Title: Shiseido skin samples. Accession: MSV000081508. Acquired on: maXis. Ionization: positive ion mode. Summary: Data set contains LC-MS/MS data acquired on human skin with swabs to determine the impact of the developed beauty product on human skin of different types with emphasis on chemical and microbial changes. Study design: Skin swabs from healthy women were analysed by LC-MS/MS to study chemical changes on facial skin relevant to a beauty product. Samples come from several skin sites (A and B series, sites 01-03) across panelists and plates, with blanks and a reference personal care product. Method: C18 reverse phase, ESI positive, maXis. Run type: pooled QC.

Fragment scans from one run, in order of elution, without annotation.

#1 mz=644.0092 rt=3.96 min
• mz:175.150 y:10
• mz:311.223 y:10
• mz:316.839 y:12
• mz:338.383 y:14
• mz:412.290 y:20
• mz:507.307 y:18
• mz:526.801 y:21
• mz:547.954 y:16
• mz:561.009 y:15
• mz:571.046 y:18
• mz:571.068 y:22
• mz:587.872 y:15
• mz:594.378 y:12
• mz:644.018 y:100

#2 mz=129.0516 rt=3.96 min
• mz:110.998 y:16
• mz:111.080 y:13
• mz:116.000 y:23
• mz:129.051 y:100

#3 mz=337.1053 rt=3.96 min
• mz:144.958 y:26
• mz:163.073 y:23
• mz:203.017 y:19
• mz:217.153 y:29
• mz:237.127 y:26
• mz:252.866 y:38
• mz:278.964 y:24
• mz:293.192 y:18
• mz:302.942 y:23
• mz:309.986 y:24
• mz:319.214 y:19
• mz:319.282 y:34
• mz:335.183 y:14
• mz:337.107 y:100

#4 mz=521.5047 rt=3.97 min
• mz:225.927 y:15
• mz:295.934 y:21
• mz:370.358 y:23
• mz:411.950 y:17
• mz:436.873 y:17
• mz:451.488 y:20
• mz:454.931 y:19
• mz:463.930 y:16
• mz:472.830 y:16
• mz:498.493 y:39
• mz:507.500 y:100
• mz:508.497 y:22
• mz:509.481 y:22
• mz:516.532 y:18

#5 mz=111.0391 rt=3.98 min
• mz:81.520 y:16
• mz:88.022 y:29
• mz:89.338 y:5
• mz:89.422 y:4
• mz:89.504 y:7
• mz:90.524 y:51
• mz:93.683 y:3
• mz:97.029 y:34
• mz:98.512 y:100
• mz:99.532 y:66
• mz:100.287 y:5
• mz:108.534 y:27

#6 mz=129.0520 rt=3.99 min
• mz:128.026 y:20
• mz:129.053 y:100

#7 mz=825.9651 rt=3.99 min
• mz:127.047 y:9
• mz:470.909 y:9
• mz:481.729 y:11
• mz:523.960 y:12
• mz:577.737 y:12
• mz:598.741 y:11
• mz:612.777 y:12
• mz:616.732 y:11
• mz:665.239 y:12
• mz:705.156 y:11
• mz:771.720 y:11
• mz:782.723 y:9
• mz:790.135 y:10
• mz:825.971 y:100

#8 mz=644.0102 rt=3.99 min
• mz:211.068 y:14
• mz:284.092 y:14
• mz:308.344 y:20
• mz:347.283 y:14
• mz:451.768 y:19
• mz:465.851 y:12
• mz:485.232 y:13
• mz:527.502 y:22
• mz:529.036 y:12
• mz:536.796 y:13
• mz:540.797 y:14
• mz:560.513 y:17
• mz:632.623 y:13
• mz:644.012 y:100

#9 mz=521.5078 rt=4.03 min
• mz:278.181 y:18
• mz:283.895 y:16
• mz:312.839 y:17
• mz:341.932 y:15
• mz:344.887 y:15
• mz:385.950 y:17
• mz:400.822 y:16
• mz:454.936 y:16
• mz:478.858 y:20
• mz:498.502 y:48
• mz:498.986 y:16
• mz:499.476 y:16
• mz:507.503 y:100
• mz:508.000 y:31

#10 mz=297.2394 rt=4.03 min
• mz:156.987 y:3
• mz:253.138 y:19
• mz:262.892 y:18
• mz:271.143 y:26
• mz:278.871 y:22
• mz:280.936 y:27
• mz:291.714 y:7
• mz:297.240 y:100

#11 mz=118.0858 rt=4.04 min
• mz:117.067 y:18
• mz:118.030 y:24
• mz:118.086 y:100
• mz:118.139 y:6

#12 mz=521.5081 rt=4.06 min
• mz:279.198 y:18
• mz:299.927 y:17
• mz:400.820 y:22
• mz:450.333 y:17
• mz:453.178 y:20
• mz:453.954 y:24
• mz:498.488 y:55
• mz:500.421 y:25
• mz:507.496 y:100
• mz:508.507 y:28
• mz:510.000 y:24
• mz:516.504 y:24
• mz:517.009 y:23
• mz:519.520 y:22

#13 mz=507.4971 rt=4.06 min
• mz:175.983 y:10
• mz:250.911 y:12
• mz:280.921 y:12
• mz:292.930 y:8
• mz:385.029 y:9
• mz:395.478 y:9
• mz:411.955 y:9
• mz:442.476 y:10
• mz:464.519 y:11
• mz:467.183 y:11
• mz:481.175 y:9
• mz:498.497 y:24
• mz:498.985 y:23
• mz:507.499 y:100

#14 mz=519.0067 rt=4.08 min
• mz:150.970 y:18
• mz:193.102 y:19
• mz:281.907 y:14
• mz:404.989 y:16
• mz:442.482 y:21
• mz:451.958 y:23
• mz:456.926 y:15
• mz:460.297 y:18
• mz:470.865 y:18
• mz:475.469 y:14
• mz:498.495 y:36
• mz:507.502 y:100
• mz:508.013 y:13
• mz:509.999 y:19

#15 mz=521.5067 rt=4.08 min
• mz:138.051 y:17
• mz:344.997 y:17
• mz:377.887 y:16
• mz:413.284 y:17
• mz:438.880 y:15
• mz:466.892 y:15
• mz:472.355 y:15
• mz:498.486 y:63
• mz:498.996 y:46
• mz:507.493 y:100
• mz:507.997 y:49
• mz:511.007 y:18
• mz:512.679 y:16
• mz:519.005 y:29

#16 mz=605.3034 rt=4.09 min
• mz:202.078 y:22
• mz:233.128 y:16
• mz:278.194 y:100
• mz:279.199 y:16
• mz:374.222 y:20
• mz:436.827 y:26
• mz:475.332 y:22
• mz:481.797 y:15
• mz:495.807 y:36
• mz:508.975 y:21
• mz:526.854 y:18
• mz:530.042 y:16
• mz:543.275 y:26
• mz:555.513 y:24

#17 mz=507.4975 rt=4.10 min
• mz:310.960 y:18
• mz:334.855 y:17
• mz:344.046 y:17
• mz:368.457 y:19
• mz:397.844 y:18
• mz:400.392 y:16
• mz:404.492 y:17
• mz:416.479 y:17
• mz:434.489 y:21
• mz:455.987 y:16
• mz:498.487 y:47
• mz:498.994 y:32
• mz:499.496 y:24
• mz:507.497 y:100

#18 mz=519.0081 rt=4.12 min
• mz:259.944 y:25
• mz:321.970 y:34
• mz:386.995 y:24
• mz:433.947 y:32
• mz:442.501 y:28
• mz:451.486 y:25
• mz:451.950 y:26
• mz:480.473 y:24
• mz:498.503 y:57
• mz:500.997 y:35
• mz:507.495 y:100
• mz:507.993 y:52
• mz:516.500 y:36
• mz:519.006 y:27

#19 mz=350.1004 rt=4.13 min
• mz:134.927 y:10
• mz:245.117 y:10
• mz:252.906 y:10
• mz:276.840 y:8
• mz:291.228 y:8
• mz:305.145 y:14
• mz:308.910 y:7
• mz:322.886 y:11
• mz:330.058 y:4
• mz:331.205 y:5
• mz:344.885 y:9
• mz:347.910 y:11
• mz:348.189 y:6
• mz:350.099 y:100

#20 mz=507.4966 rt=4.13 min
• mz:248.888 y:31
• mz:287.309 y:36
• mz:292.896 y:32
• mz:341.009 y:48
• mz:369.364 y:36
• mz:376.402 y:36
• mz:451.953 y:28
• mz:454.330 y:30
• mz:468.832 y:39
• mz:490.133 y:33
• mz:496.703 y:28
• mz:498.500 y:100
• mz:499.020 y:30
• mz:499.500 y:36

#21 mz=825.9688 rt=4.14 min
• mz:287.024 y:8
• mz:467.933 y:9
• mz:511.771 y:7
• mz:583.919 y:7
• mz:599.223 y:8
• mz:620.091 y:8
• mz:684.681 y:7
• mz:693.935 y:15
• mz:694.950 y:13
• mz:695.953 y:8
• mz:787.416 y:8
• mz:791.790 y:9
• mz:798.452 y:15
• mz:825.965 y:100

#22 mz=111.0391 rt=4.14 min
• mz:79.019 y:55
• mz:87.003 y:46
• mz:88.023 y:100
• mz:97.026 y:84
• mz:99.015 y:47
• mz:102.966 y:30

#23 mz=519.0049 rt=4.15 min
• mz:195.076 y:23
• mz:357.356 y:28
• mz:382.963 y:24
• mz:386.969 y:24
• mz:391.424 y:22
• mz:413.771 y:36
• mz:452.318 y:21
• mz:470.894 y:30
• mz:474.843 y:23
• mz:498.503 y:80
• mz:507.490 y:100
• mz:507.659 y:33
• mz:508.000 y:24
• mz:511.671 y:22

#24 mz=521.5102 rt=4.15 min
• mz:171.005 y:19
• mz:216.959 y:20
• mz:228.904 y:21
• mz:284.122 y:22
• mz:359.873 y:20
• mz:368.875 y:19
• mz:489.577 y:21
• mz:496.996 y:20
• mz:498.500 y:41
• mz:498.999 y:40
• mz:507.498 y:100
• mz:507.995 y:33
• mz:509.995 y:34
• mz:516.513 y:19

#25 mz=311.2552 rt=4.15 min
• mz:84.088 y:30
• mz:85.103 y:28
• mz:113.134 y:25
• mz:127.146 y:23
• mz:295.168 y:14
• mz:311.255 y:100

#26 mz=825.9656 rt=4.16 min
• mz:249.994 y:11
• mz:254.926 y:14
• mz:337.899 y:12
• mz:400.786 y:8
• mz:540.773 y:15
• mz:557.269 y:7
• mz:561.931 y:8
• mz:583.940 y:10
• mz:613.779 y:17
• mz:694.941 y:12
• mz:760.832 y:11
• mz:772.822 y:7
• mz:816.854 y:11
• mz:825.966 y:100

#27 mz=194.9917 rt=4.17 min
• mz:123.130 y:6
• mz:125.998 y:5
• mz:135.038 y:9
• mz:137.048 y:14
• mz:149.075 y:20
• mz:158.975 y:25
• mz:174.980 y:11
• mz:176.961 y:5
• mz:176.982 y:52
• mz:177.007 y:16
• mz:194.994 y:100

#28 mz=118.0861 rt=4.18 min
• mz:106.538 y:4
• mz:118.086 y:100

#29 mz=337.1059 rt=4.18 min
• mz:102.103 y:9
• mz:110.108 y:15
• mz:151.096 y:23
• mz:212.913 y:14
• mz:285.913 y:4
• mz:290.122 y:14
• mz:302.964 y:19
• mz:318.071 y:9
• mz:320.898 y:11
• mz:337.102 y:100

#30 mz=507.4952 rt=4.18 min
• mz:301.123 y:23
• mz:331.219 y:29
• mz:332.832 y:27
• mz:350.876 y:36
• mz:392.844 y:23
• mz:433.983 y:28
• mz:439.401 y:23
• mz:450.828 y:24
• mz:451.827 y:25
• mz:452.003 y:29
• mz:464.888 y:26
• mz:498.500 y:49
• mz:499.000 y:30
• mz:507.495 y:100

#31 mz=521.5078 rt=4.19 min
• mz:95.009 y:27
• mz:271.925 y:17
• mz:300.037 y:18
• mz:417.958 y:16
• mz:461.795 y:16
• mz:498.496 y:57
• mz:498.540 y:28
• mz:499.006 y:39
• mz:506.811 y:18
• mz:507.500 y:100
• mz:507.997 y:32
• mz:508.504 y:22
• mz:516.496 y:37
• mz:518.997 y:33

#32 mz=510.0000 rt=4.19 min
• mz:153.009 y:14
• mz:186.041 y:18
• mz:338.034 y:16
• mz:372.788 y:18
• mz:385.095 y:14
• mz:395.989 y:17
• mz:433.494 y:27
• mz:453.946 y:15
• mz:465.406 y:19
• mz:480.528 y:18
• mz:498.483 y:17
• mz:505.940 y:15
• mz:507.498 y:100
• mz:508.003 y:52

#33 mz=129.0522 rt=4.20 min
• mz:84.079 y:65
• mz:102.090 y:73
• mz:110.963 y:97
• mz:129.054 y:100

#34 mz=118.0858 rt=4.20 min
• mz:97.489 y:14
• mz:100.025 y:16
• mz:100.111 y:2
• mz:118.084 y:100

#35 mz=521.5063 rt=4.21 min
• mz:309.368 y:12
• mz:311.875 y:16
• mz:391.811 y:14
• mz:395.984 y:16
• mz:451.488 y:16
• mz:498.492 y:42
• mz:498.986 y:18
• mz:507.497 y:100
• mz:507.658 y:14
• mz:507.993 y:13
• mz:509.498 y:29
• mz:510.002 y:17
• mz:518.994 y:26
• mz:519.508 y:21

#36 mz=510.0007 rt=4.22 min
• mz:248.909 y:16
• mz:250.013 y:17
• mz:306.875 y:16
• mz:320.920 y:30
• mz:329.197 y:18
• mz:377.900 y:22
• mz:435.470 y:25
• mz:440.955 y:17
• mz:462.973 y:16
• mz:491.028 y:15
• mz:498.493 y:76
• mz:498.990 y:16
• mz:507.497 y:100
• mz:508.001 y:30

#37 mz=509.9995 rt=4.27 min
• mz:221.137 y:20
• mz:254.989 y:27
• mz:292.854 y:20
• mz:312.325 y:20
• mz:335.883 y:22
• mz:391.020 y:20
• mz:433.938 y:23
• mz:442.491 y:45
• mz:498.487 y:92
• mz:498.534 y:18
• mz:500.000 y:22
• mz:500.508 y:21
• mz:507.501 y:100
• mz:507.995 y:82

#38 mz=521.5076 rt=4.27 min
• mz:229.923 y:17
• mz:250.919 y:13
• mz:389.790 y:12
• mz:418.345 y:11
• mz:435.841 y:11
• mz:480.491 y:12
• mz:498.493 y:48
• mz:498.998 y:11
• mz:499.485 y:40
• mz:507.503 y:100
• mz:507.989 y:11
• mz:517.510 y:19
• mz:519.005 y:11
• mz:519.519 y:25

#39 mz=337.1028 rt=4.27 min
• mz:211.102 y:18
• mz:283.169 y:22
• mz:300.980 y:21
• mz:308.145 y:31
• mz:308.905 y:53
• mz:317.202 y:18
• mz:328.925 y:17
• mz:329.200 y:29
• mz:331.248 y:9
• mz:335.209 y:23
• mz:337.103 y:100

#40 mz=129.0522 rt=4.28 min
• mz:92.943 y:92
• mz:100.991 y:35
• mz:108.036 y:17
• mz:129.052 y:100

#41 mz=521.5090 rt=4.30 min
• mz:152.999 y:23
• mz:185.017 y:24
• mz:311.973 y:32
• mz:454.927 y:43
• mz:480.479 y:23
• mz:488.977 y:27
• mz:498.489 y:98
• mz:498.996 y:26
• mz:499.168 y:28
• mz:501.304 y:23
• mz:502.779 y:23
• mz:507.498 y:100
• mz:507.540 y:30
• mz:507.994 y:36

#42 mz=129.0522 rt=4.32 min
• mz:92.941 y:10
• mz:111.970 y:17
• mz:129.052 y:100

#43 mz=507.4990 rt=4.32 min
• mz:150.971 y:8
• mz:264.882 y:12
• mz:281.244 y:7
• mz:349.904 y:8
• mz:356.829 y:8
• mz:365.927 y:8
• mz:440.829 y:10
• mz:451.503 y:10
• mz:458.819 y:10
• mz:480.493 y:30
• mz:490.341 y:9
• mz:498.493 y:57
• mz:499.013 y:10
• mz:507.500 y:100

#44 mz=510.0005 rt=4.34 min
• mz:134.990 y:57
• mz:227.901 y:45
• mz:229.919 y:44
• mz:250.996 y:44
• mz:274.853 y:45
• mz:312.963 y:47
• mz:321.931 y:60
• mz:350.972 y:54
• mz:395.983 y:46
• mz:447.897 y:50
• mz:472.786 y:47
• mz:498.497 y:73
• mz:507.497 y:100
• mz:507.650 y:56

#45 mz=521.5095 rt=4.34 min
• mz:154.959 y:34
• mz:257.962 y:30
• mz:291.233 y:33
• mz:344.821 y:41
• mz:369.843 y:32
• mz:377.000 y:29
• mz:405.331 y:32
• mz:433.927 y:56
• mz:451.487 y:68
• mz:498.494 y:100
• mz:499.470 y:30
• mz:507.495 y:96
• mz:507.531 y:50
• mz:507.997 y:81

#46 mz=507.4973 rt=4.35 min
• mz:298.915 y:23
• mz:318.877 y:25
• mz:339.904 y:33
• mz:357.864 y:25
• mz:360.872 y:23
• mz:362.848 y:24
• mz:470.296 y:23
• mz:471.901 y:35
• mz:480.468 y:28
• mz:498.487 y:84
• mz:499.005 y:23
• mz:499.120 y:24
• mz:499.350 y:30
• mz:507.494 y:100

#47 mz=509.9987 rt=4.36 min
• mz:150.967 y:11
• mz:319.898 y:11
• mz:321.924 y:14
• mz:331.981 y:12
• mz:342.859 y:12
• mz:382.023 y:12
• mz:453.775 y:11
• mz:453.956 y:15
• mz:480.499 y:11
• mz:498.490 y:15
• mz:499.017 y:13
• mz:504.180 y:15
• mz:507.497 y:100
• mz:508.004 y:18

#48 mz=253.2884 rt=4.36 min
• mz:85.102 y:21
• mz:99.131 y:21
• mz:142.168 y:25
• mz:152.954 y:22
• mz:185.134 y:21
• mz:198.929 y:35
• mz:216.931 y:22
• mz:217.085 y:32
• mz:225.945 y:31
• mz:230.130 y:36
• mz:230.924 y:18
• mz:234.955 y:100
• mz:235.098 y:18
• mz:235.949 y:43

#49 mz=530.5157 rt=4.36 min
• mz:95.013 y:69
• mz:299.844 y:37
• mz:337.107 y:34
• mz:342.357 y:36
• mz:448.749 y:33
• mz:474.832 y:38
• mz:498.481 y:43
• mz:499.004 y:60
• mz:507.496 y:100
• mz:508.019 y:40
• mz:512.670 y:36
• mz:512.797 y:46
• mz:516.518 y:55
• mz:518.998 y:68

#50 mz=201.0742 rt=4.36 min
• mz:89.939 y:47
• mz:140.962 y:67
• mz:160.990 y:39
• mz:164.970 y:35
• mz:176.982 y:44
• mz:179.042 y:61
• mz:182.981 y:35
• mz:188.984 y:46
• mz:201.077 y:100

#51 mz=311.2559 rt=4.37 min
• mz:99.119 y:10
• mz:127.151 y:12
• mz:155.002 y:7
• mz:169.195 y:11
• mz:175.041 y:11
• mz:185.137 y:12
• mz:195.148 y:10
• mz:251.154 y:8
• mz:270.937 y:11
• mz:272.156 y:10
• mz:290.867 y:8
• mz:302.931 y:11
• mz:309.179 y:8
• mz:311.256 y:100

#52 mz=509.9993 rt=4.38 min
• mz:171.041 y:20
• mz:267.160 y:20
• mz:400.819 y:21
• mz:411.930 y:15
• mz:424.393 y:18
• mz:435.843 y:23
• mz:439.381 y:23
• mz:453.978 y:19
• mz:479.980 y:16
• mz:498.488 y:48
• mz:498.655 y:19
• mz:507.497 y:100
• mz:507.817 y:24
• mz:507.992 y:25

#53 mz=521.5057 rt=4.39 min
• mz:132.140 y:30
• mz:229.931 y:41
• mz:392.287 y:49
• mz:424.483 y:33
• mz:431.949 y:35
• mz:435.023 y:39
• mz:450.125 y:29
• mz:461.993 y:30
• mz:474.802 y:31
• mz:498.494 y:98
• mz:498.992 y:35
• mz:499.507 y:31
• mz:507.490 y:100
• mz:507.982 y:75

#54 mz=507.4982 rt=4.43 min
• mz:360.838 y:9
• mz:435.855 y:9
• mz:442.483 y:8
• mz:452.510 y:12
• mz:454.808 y:7
• mz:458.315 y:10
• mz:480.497 y:11
• mz:487.806 y:8
• mz:490.126 y:9
• mz:498.492 y:35
• mz:498.605 y:12
• mz:498.998 y:12
• mz:499.505 y:8
• mz:507.502 y:100

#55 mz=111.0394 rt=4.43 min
• mz:87.014 y:20
• mz:97.029 y:89
• mz:109.039 y:100

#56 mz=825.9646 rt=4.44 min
• mz:189.110 y:8
• mz:210.920 y:11
• mz:252.933 y:10
• mz:264.878 y:11
• mz:355.920 y:10
• mz:358.898 y:11
• mz:523.766 y:11
• mz:562.774 y:8
• mz:623.246 y:10
• mz:662.731 y:10
• mz:696.672 y:9
• mz:717.301 y:11
• mz:765.158 y:8
• mz:825.966 y:100

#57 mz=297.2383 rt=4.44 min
• mz:175.144 y:27
• mz:192.090 y:23
• mz:221.229 y:40
• mz:228.191 y:21
• mz:240.235 y:26
• mz:268.876 y:21
• mz:295.299 y:25
• mz:297.236 y:100

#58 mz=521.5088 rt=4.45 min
• mz:322.931 y:14
• mz:386.472 y:15
• mz:395.487 y:21
• mz:404.495 y:18
• mz:451.487 y:17
• mz:498.494 y:96
• mz:498.990 y:18
• mz:502.989 y:13
• mz:507.503 y:100
• mz:508.000 y:34
• mz:508.509 y:12
• mz:509.493 y:12
• mz:511.513 y:12
• mz:516.485 y:15

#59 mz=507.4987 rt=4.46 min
• mz:172.990 y:20
• mz:196.011 y:23
• mz:235.975 y:21
• mz:275.874 y:25
• mz:321.927 y:20
• mz:327.182 y:17
• mz:408.904 y:22
• mz:409.465 y:26
• mz:410.877 y:17
• mz:419.854 y:31
• mz:484.509 y:23
• mz:498.497 y:100
• mz:499.000 y:40
• mz:507.493 y:94

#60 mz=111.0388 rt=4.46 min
• mz:91.029 y:100
• mz:92.934 y:53
• mz:97.871 y:69

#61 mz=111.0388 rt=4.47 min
• mz:88.023 y:100
• mz:94.941 y:12
• mz:96.006 y:14

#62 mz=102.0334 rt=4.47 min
• mz:84.956 y:20
• mz:88.024 y:100
• mz:90.529 y:41

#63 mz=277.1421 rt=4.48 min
• mz:101.059 y:13
• mz:103.070 y:7
• mz:105.068 y:12
• mz:149.050 y:14
• mz:188.978 y:9
• mz:191.082 y:11
• mz:212.962 y:15
• mz:232.102 y:11
• mz:233.133 y:14
• mz:233.898 y:11
• mz:257.252 y:18
• mz:257.929 y:21
• mz:266.959 y:9
• mz:277.142 y:100

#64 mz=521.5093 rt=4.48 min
• mz:152.998 y:27
• mz:207.031 y:24
• mz:289.028 y:26
• mz:304.804 y:34
• mz:304.835 y:26
• mz:341.928 y:27
• mz:413.969 y:29
• mz:432.841 y:28
• mz:467.899 y:28
• mz:474.977 y:30
• mz:482.292 y:26
• mz:498.491 y:40
• mz:507.494 y:100
• mz:519.002 y:30

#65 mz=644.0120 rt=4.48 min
• mz:252.183 y:12
• mz:305.858 y:16
• mz:340.969 y:16
• mz:477.107 y:11
• mz:498.319 y:12
• mz:518.031 y:11
• mz:526.107 y:13
• mz:527.444 y:16
• mz:531.275 y:16
• mz:582.993 y:11
• mz:584.763 y:9
• mz:586.257 y:11
• mz:593.047 y:10
• mz:644.011 y:100

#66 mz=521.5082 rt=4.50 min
• mz:229.924 y:25
• mz:248.917 y:25
• mz:377.969 y:25
• mz:451.982 y:25
• mz:460.953 y:24
• mz:472.721 y:27
• mz:480.988 y:39
• mz:487.345 y:24
• mz:498.482 y:76
• mz:498.997 y:44
• mz:499.992 y:25
• mz:507.494 y:100
• mz:507.992 y:79
• mz:519.003 y:38

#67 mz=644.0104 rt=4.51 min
• mz:177.002 y:10
• mz:337.106 y:8
• mz:371.331 y:8
• mz:379.450 y:15
• mz:446.848 y:10
• mz:467.945 y:12
• mz:500.876 y:10
• mz:514.864 y:14
• mz:527.002 y:8
• mz:555.158 y:8
• mz:574.748 y:8
• mz:620.944 y:9
• mz:628.985 y:8
• mz:644.010 y:100

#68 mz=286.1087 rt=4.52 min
• mz:147.115 y:6
• mz:153.125 y:7
• mz:184.114 y:10
• mz:199.169 y:6
• mz:212.112 y:7
• mz:213.117 y:7
• mz:242.014 y:8
• mz:249.253 y:8
• mz:251.911 y:6
• mz:257.887 y:8
• mz:268.097 y:100
• mz:268.213 y:8
• mz:269.101 y:42
• mz:286.108 y:46

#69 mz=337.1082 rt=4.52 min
• mz:109.090 y:16
• mz:173.045 y:14
• mz:203.946 y:16
• mz:222.941 y:13
• mz:245.169 y:11
• mz:270.876 y:21
• mz:270.934 y:18
• mz:292.911 y:17
• mz:297.972 y:18
• mz:303.087 y:24
• mz:307.112 y:14
• mz:311.313 y:19
• mz:329.195 y:13
• mz:337.106 y:100

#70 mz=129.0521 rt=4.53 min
• mz:106.496 y:6
• mz:110.949 y:11
• mz:129.052 y:100

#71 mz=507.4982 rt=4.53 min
• mz:254.961 y:20
• mz:313.190 y:18
• mz:320.963 y:17
• mz:363.339 y:25
• mz:400.877 y:19
• mz:450.269 y:16
• mz:476.012 y:20
• mz:480.497 y:35
• mz:498.485 y:20
• mz:498.573 y:18
• mz:498.604 y:20
• mz:498.998 y:17
• mz:505.113 y:17
• mz:507.500 y:100

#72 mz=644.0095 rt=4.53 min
• mz:186.033 y:18
• mz:377.172 y:16
• mz:389.849 y:16
• mz:405.448 y:16
• mz:410.349 y:19
• mz:415.039 y:14
• mz:422.445 y:22
• mz:494.511 y:19
• mz:502.818 y:18
• mz:538.238 y:14
• mz:554.722 y:15
• mz:561.745 y:18
• mz:607.767 y:26
• mz:644.017 y:100

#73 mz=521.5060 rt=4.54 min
• mz:95.013 y:21
• mz:338.988 y:20
• mz:395.481 y:24
• mz:462.800 y:24
• mz:468.444 y:24
• mz:487.794 y:24
• mz:498.497 y:59
• mz:498.984 y:30
• mz:499.526 y:22
• mz:507.496 y:100
• mz:508.000 y:21
• mz:509.499 y:27
• mz:516.513 y:22
• mz:519.039 y:25

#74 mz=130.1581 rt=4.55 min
• mz:129.054 y:24
• mz:130.054 y:20
• mz:130.160 y:100

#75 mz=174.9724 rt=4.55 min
• mz:149.008 y:3
• mz:174.972 y:100

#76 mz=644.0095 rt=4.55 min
• mz:87.044 y:6
• mz:336.907 y:5
• mz:337.066 y:4
• mz:341.856 y:11
• mz:462.813 y:8
• mz:463.053 y:15
• mz:469.130 y:8
• mz:473.823 y:22
• mz:503.064 y:6
• mz:503.779 y:11
• mz:507.719 y:10
• mz:520.789 y:12
• mz:573.727 y:10
• mz:644.011 y:100

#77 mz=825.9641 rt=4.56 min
• mz:81.032 y:10
• mz:337.898 y:13
• mz:339.917 y:11
• mz:417.338 y:15
• mz:469.920 y:16
• mz:471.873 y:10
• mz:500.989 y:10
• mz:549.980 y:11
• mz:581.916 y:14
• mz:654.058 y:10
• mz:693.949 y:11
• mz:748.668 y:10
• mz:810.732 y:10
• mz:825.966 y:100

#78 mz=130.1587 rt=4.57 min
• mz:84.959 y:8
• mz:130.161 y:100

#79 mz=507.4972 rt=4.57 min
• mz:234.917 y:24
• mz:248.921 y:34
• mz:256.968 y:24
• mz:351.359 y:23
• mz:364.842 y:33
• mz:396.453 y:28
• mz:418.879 y:26
• mz:428.831 y:24
• mz:431.321 y:27
• mz:438.973 y:28
• mz:490.848 y:31
• mz:498.495 y:100
• mz:498.991 y:44
• mz:507.493 y:96

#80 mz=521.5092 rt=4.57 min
• mz:235.897 y:24
• mz:311.920 y:26
• mz:424.475 y:23
• mz:450.798 y:19
• mz:453.951 y:27
• mz:459.321 y:21
• mz:460.985 y:23
• mz:498.494 y:100
• mz:498.606 y:20
• mz:498.980 y:23
• mz:507.494 y:71
• mz:510.513 y:21
• mz:511.022 y:19
• mz:516.494 y:41

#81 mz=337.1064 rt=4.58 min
• mz:116.051 y:8
• mz:172.110 y:14
• mz:233.898 y:9
• mz:251.181 y:8
• mz:256.989 y:9
• mz:259.124 y:13
• mz:260.914 y:14
• mz:302.922 y:12
• mz:319.290 y:7
• mz:329.897 y:11
• mz:335.203 y:9
• mz:335.260 y:9
• mz:337.108 y:100

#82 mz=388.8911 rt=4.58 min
• mz:154.018 y:26
• mz:253.186 y:34
• mz:255.888 y:38
• mz:313.210 y:30
• mz:316.850 y:38
• mz:332.883 y:32
• mz:350.877 y:70
• mz:360.892 y:38
• mz:368.867 y:38
• mz:371.158 y:27
• mz:372.871 y:30
• mz:385.378 y:32
• mz:387.224 y:32
• mz:388.892 y:100

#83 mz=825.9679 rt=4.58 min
• mz:236.972 y:12
• mz:244.130 y:12
• mz:245.883 y:12
• mz:384.979 y:12
• mz:427.916 y:15
• mz:432.928 y:11
• mz:469.932 y:12
• mz:473.803 y:11
• mz:579.942 y:13
• mz:617.784 y:15
• mz:685.701 y:11
• mz:695.940 y:16
• mz:719.734 y:13
• mz:825.978 y:100

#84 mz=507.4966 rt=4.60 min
• mz:291.969 y:15
• mz:312.881 y:15
• mz:382.849 y:15
• mz:388.841 y:15
• mz:405.849 y:16
• mz:443.835 y:14
• mz:450.046 y:13
• mz:451.495 y:25
• mz:484.024 y:19
• mz:489.342 y:17
• mz:498.497 y:46
• mz:498.980 y:16
• mz:505.783 y:16
• mz:507.496 y:100

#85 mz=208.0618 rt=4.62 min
• mz:134.021 y:100
• mz:143.998 y:84
• mz:170.960 y:73
• mz:189.080 y:19
• mz:191.084 y:46

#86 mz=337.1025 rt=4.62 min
• mz:209.077 y:13
• mz:267.262 y:13
• mz:267.283 y:13
• mz:268.102 y:17
• mz:290.895 y:13
• mz:291.924 y:19
• mz:301.225 y:18
• mz:306.974 y:22
• mz:314.074 y:15
• mz:320.297 y:27
• mz:320.955 y:19
• mz:322.111 y:30
• mz:328.098 y:28
• mz:337.101 y:100

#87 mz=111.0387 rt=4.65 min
• mz:87.002 y:13
• mz:97.028 y:100

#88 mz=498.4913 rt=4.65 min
• mz:270.935 y:51
• mz:290.919 y:71
• mz:295.847 y:59
• mz:336.019 y:100
• mz:345.189 y:54
• mz:401.118 y:49
• mz:410.819 y:62
• mz:435.845 y:87
• mz:456.818 y:51
• mz:471.807 y:61
• mz:473.201 y:60
• mz:486.429 y:64
• mz:488.786 y:43
• mz:498.498 y:99

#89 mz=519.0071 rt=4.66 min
• mz:242.935 y:11
• mz:354.836 y:13
• mz:398.179 y:11
• mz:490.829 y:12
• mz:498.498 y:34
• mz:498.998 y:15
• mz:507.496 y:100
• mz:507.994 y:34
• mz:510.730 y:14
• mz:510.877 y:10
• mz:513.900 y:10
• mz:516.509 y:25
• mz:516.534 y:16
• mz:519.001 y:10

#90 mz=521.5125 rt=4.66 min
• mz:93.013 y:17
• mz:321.923 y:20
• mz:420.498 y:23
• mz:433.943 y:18
• mz:435.844 y:19
• mz:498.497 y:51
• mz:498.999 y:23
• mz:502.949 y:19
• mz:503.017 y:18
• mz:507.495 y:100
• mz:507.988 y:35
• mz:516.493 y:18
• mz:517.970 y:24
• mz:519.003 y:28

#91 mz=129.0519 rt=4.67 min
• mz:88.954 y:12
• mz:102.098 y:28
• mz:110.950 y:31
• mz:129.052 y:100
